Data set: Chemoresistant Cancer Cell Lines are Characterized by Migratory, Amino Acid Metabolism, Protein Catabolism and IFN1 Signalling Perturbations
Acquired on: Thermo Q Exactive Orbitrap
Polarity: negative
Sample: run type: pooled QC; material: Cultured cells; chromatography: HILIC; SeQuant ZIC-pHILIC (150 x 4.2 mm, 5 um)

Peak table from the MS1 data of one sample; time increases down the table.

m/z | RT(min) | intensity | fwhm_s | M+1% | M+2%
685.777 | 14.07 | 5.4e5 | 23 | - | -
234.981 | 14.07 | 4.1e5 | 33 | - | -
134.973 | 14.09 | 4.0e5 | 34 | - | -
441.890 | 14.09 | 3.9e5 | 29 | - | -
124.001 | 14.11 | 1.1e6 | 48 | - | -
325.903 | 14.11 | 1.0e6 | 17 | - | -
304.047 | 14.11 | 9.6e5 | 20 | - | -
207.953 | 14.11 | 6.9e5 | 31 | - | -
164.964 | 14.11 | 5.6e5 | 29 | - | -
537.831 | 14.11 | 4.9e5 | 20 | - | -
283.068 | 14.11 | 4.4e5 | 14 | - | -
257.077 | 14.11 | 3.9e5 | 9 | - | -
303.908 | 14.12 | 5.9e5 | 24 | - | -
599.832 | 14.12 | 4.7e5 | 8 | - | -
96.988 | 14.14 | 1.4e6 | 18 | - | -
218.067 | 14.14 | 1.1e6 | 10 | - | -
559.813 | 14.14 | 1.1e6 | 17 | - | -
473.858 | 14.14 | 9.3e5 | 14 | - | -
188.921 | 14.14 | 4.8e5 | 33 | - | -
208.954 | 14.14 | 4.7e5 | 24 | - | -
614.800 | 14.14 | 4.1e5 | 21 | - | -
705.796 | 14.14 | 3.9e5 | 9 | - | -
282.065 | 14.15 | 3.0e6 | 22 | - | -
453.849 | 14.15 | 8.7e5 | 15 | - | -
507.835 | 14.15 | 7.2e5 | 26 | - | -
442.862 | 14.15 | 6.1e5 | 17 | - | -
451.876 | 14.15 | 6.0e5 | 12 | - | -
314.917 | 14.15 | 5.7e5 | 20 | - | -
632.796 | 14.15 | 5.4e5 | 15 | - | -
495.840 | 14.15 | 4.2e5 | 15 | - | -
229.935 | 14.17 | 2.4e6 | 26 | - | -
335.899 | 14.17 | 1.5e6 | 28 | - | -
313.917 | 14.17 | 6.5e5 | 22 | - | -
771.740 | 14.17 | 4.4e5 | 15 | - | -
389.876 | 14.18 | 2.4e6 | 17 | - | -
336.895 | 14.18 | 2.4e6 | 22 | - | -
250.939 | 14.18 | 2.3e6 | 32 | - | -
246.942 | 14.18 | 1.2e6 | 27 | - | -
515.849 | 14.18 | 7.4e5 | 14 | - | -
738.757 | 14.18 | 6.4e5 | 11 | - | -
621.813 | 14.18 | 5.9e5 | 14 | - | -
694.803 | 14.18 | 5.2e5 | 20 | - | -
409.886 | 14.18 | 4.2e5 | 15 | - | -
339.086 | 14.18 | 3.9e5 | 8 | - | -
348.387 | 14.20 | 1.3e6 | 19 | 60 | -
526.837 | 14.20 | 1.1e6 | 14 | - | -
185.971 | 14.20 | 8.8e5 | 35 | - | -
579.812 | 14.20 | 8.7e5 | 15 | - | -
665.777 | 14.20 | 8.2e5 | 15 | - | -
696.776 | 14.20 | 5.0e5 | 23 | - | -
462.867 | 14.21 | 3.0e6 | 22 | 10 | -
930.687 | 14.21 | 1.9e6 | 20 | - | -
568.831 | 14.21 | 1.5e6 | 24 | - | -
314.899 | 14.21 | 1.5e6 | 23 | - | -
230.936 | 14.21 | 1.3e6 | 31 | - | -
420.876 | 14.21 | 1.0e6 | 7 | - | -
613.798 | 14.21 | 9.4e5 | 20 | - | -
341.978 | 14.21 | 8.2e5 | 8 | - | -
145.978 | 14.21 | 6.8e5 | 34 | - | -
654.786 | 14.21 | 5.8e5 | 17 | - | -
630.831 | 14.21 | 4.8e5 | 19 | - | -
391.420 | 14.21 | 4.4e5 | 5 | - | -
124.971 | 14.21 | 4.1e5 | 16 | - | -
188.910 | 14.21 | 3.8e5 | 5 | - | -
188.972 | 14.21 | 3.7e5 | 8 | - | -
214.033 | 14.23 | 1.6e6 | 15 | - | -
508.836 | 14.23 | 5.6e5 | 10 | - | -
610.820 | 14.23 | 5.4e5 | 26 | - | -
186.972 | 14.23 | 5.3e5 | 35 | - | -
557.840 | 14.23 | 4.5e5 | 20 | - | -
363.960 | 14.23 | 4.2e5 | 8 | - | -
1098.650 | 14.23 | 4.0e5 | 19 | - | -
431.867 | 14.24 | 1.4e6 | 18 | - | -
908.705 | 14.24 | 8.6e5 | 21 | - | -
202.952 | 14.24 | 6.1e5 | 15 | - | -
1036.651 | 14.24 | 4.9e5 | 19 | - | -
276.007 | 14.24 | 4.5e5 | 14 | - | -
886.722 | 14.24 | 4.2e5 | 20 | - | -
641.822 | 14.24 | 4.0e5 | 9 | - | -
257.996 | 14.24 | 3.9e5 | 12 | - | -
590.813 | 14.26 | 1.8e6 | 18 | - | -
368.382 | 14.26 | 1.0e6 | 17 | - | -
401.369 | 14.26 | 1.0e6 | 18 | - | -
254.025 | 14.26 | 7.6e5 | 19 | - | -
468.917 | 14.26 | 5.2e5 | 10 | - | -
102.990 | 14.26 | 5.1e5 | 27 | - | -
192.025 | 14.26 | 4.9e5 | 13 | - | -
170.043 | 14.27 | 1.8e6 | 19 | - | -
1014.668 | 14.27 | 8.7e5 | 20 | - | -
295.405 | 14.27 | 7.4e5 | 8 | - | -
190.009 | 14.27 | 5.5e5 | 11 | - | -
96.988 | 14.29 | 1.1e6 | 15 | - | -
402.871 | 14.29 | 1.1e6 | 23 | - | -
167.960 | 14.29 | 8.6e5 | 31 | - | -
652.787 | 14.29 | 8.1e5 | 13 | - | -
163.963 | 14.29 | 7.0e5 | 32 | - | -
437.917 | 14.29 | 5.9e5 | 10 | - | -
334.918 | 14.29 | 5.8e5 | 8 | - | -
674.795 | 14.29 | 4.9e5 | 19 | - | -
168.973 | 14.29 | 4.7e5 | 37 | - | -
